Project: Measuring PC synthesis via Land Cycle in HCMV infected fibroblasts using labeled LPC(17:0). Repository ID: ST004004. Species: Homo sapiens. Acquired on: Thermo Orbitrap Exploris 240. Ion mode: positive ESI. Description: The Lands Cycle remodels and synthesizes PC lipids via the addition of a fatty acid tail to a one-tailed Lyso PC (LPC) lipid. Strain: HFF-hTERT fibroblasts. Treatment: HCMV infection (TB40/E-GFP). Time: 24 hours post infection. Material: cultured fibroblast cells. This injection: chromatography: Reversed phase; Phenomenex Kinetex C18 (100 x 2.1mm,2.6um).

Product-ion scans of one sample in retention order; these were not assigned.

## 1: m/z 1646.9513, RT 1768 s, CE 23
mz = { 164.176,228.970,371.585,387.288,624.614,687.482,1301.570,1472.605,1501.831 };
intensity = { 13.5,100.0,14.2,16.1,17.3,15.2,17.0,14.2,15.6 };

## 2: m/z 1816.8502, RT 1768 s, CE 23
mz = { 202.066,287.903,357.937,548.339,722.220,1209.881 };
intensity = { 100.0,61.5,59.6,79.5,75.0,82.1 };

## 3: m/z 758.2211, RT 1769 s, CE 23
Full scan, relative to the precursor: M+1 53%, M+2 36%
mz = { 127.878,141.025,149.045,167.055,221.085,225.043,228.971,239.095,281.051,295.104,299.062,341.018,355.070,359.028,415.038,429.088,456.519,503.107 };
intensity = { 6.4,5.1,14.8,5.5,23.9,9.9,7.4,11.6,52.4,12.9,100.0,18.8,59.9,36.9,44.6,69.8,5.5,55.1 };

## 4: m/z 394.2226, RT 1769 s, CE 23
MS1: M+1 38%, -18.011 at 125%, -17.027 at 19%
mz = { 68.045,180.204,189.969,228.966,234.948,368.802 };
intensity = { 44.6,41.0,39.2,100.0,42.6,42.2 };

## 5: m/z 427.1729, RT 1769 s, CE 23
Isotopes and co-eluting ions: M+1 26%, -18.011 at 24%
mz = { 88.979,164.021,165.019,215.167,228.968,271.835,369.910,370.300,427.173 };
intensity = { 26.8,19.2,19.3,21.6,39.9,23.5,20.4,20.2,100.0 };

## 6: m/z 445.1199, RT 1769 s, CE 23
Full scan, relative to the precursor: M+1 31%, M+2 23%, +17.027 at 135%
mz = { 53.884,67.804,72.715,73.463,89.375,99.672,101.452,114.517,158.014,169.636,202.059,228.965 };
intensity = { 58.7,62.0,53.1,58.5,51.9,62.1,53.9,67.9,57.6,56.6,73.9,100.0 };

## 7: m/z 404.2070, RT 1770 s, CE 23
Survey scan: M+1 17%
mz = { 50.916,122.037,136.905,142.813,155.909,218.793,228.963,305.700,402.422 };
intensity = { 46.9,44.9,46.6,45.9,50.4,46.8,100.0,48.0,49.5 };

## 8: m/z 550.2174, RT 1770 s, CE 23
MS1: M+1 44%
mz = { 58.683,61.745,97.897,123.546,129.520,136.158,140.547,150.667,176.299,180.244,282.383,415.788 };
intensity = { 76.6,88.8,95.7,80.8,78.0,78.6,85.2,72.5,81.7,83.3,86.0,100.0 };

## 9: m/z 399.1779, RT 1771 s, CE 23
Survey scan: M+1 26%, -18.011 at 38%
mz = { 57.078,62.039,92.959,137.146,228.968,382.816,382.970,399.177 };
intensity = { 2.1,2.1,2.1,2.0,5.7,1.9,2.0,100.0 };

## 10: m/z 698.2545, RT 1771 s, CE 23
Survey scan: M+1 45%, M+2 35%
mz = { 89.899,121.096,221.085,599.095 };
intensity = { 82.2,73.0,91.0,100.0 };

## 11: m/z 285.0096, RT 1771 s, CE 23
mz = { 59.280,70.194,104.716,140.520,228.960,252.703 };
intensity = { 93.0,95.0,84.1,98.3,100.0,78.5 };

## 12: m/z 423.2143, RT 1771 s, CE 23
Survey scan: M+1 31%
mz = { 77.874,87.085,92.045,109.998,145.193,166.806,192.877,228.966,250.878,352.111,396.054,423.214 };
intensity = { 4.8,6.3,4.8,4.7,4.7,5.8,5.4,9.9,6.0,6.8,5.5,100.0 };
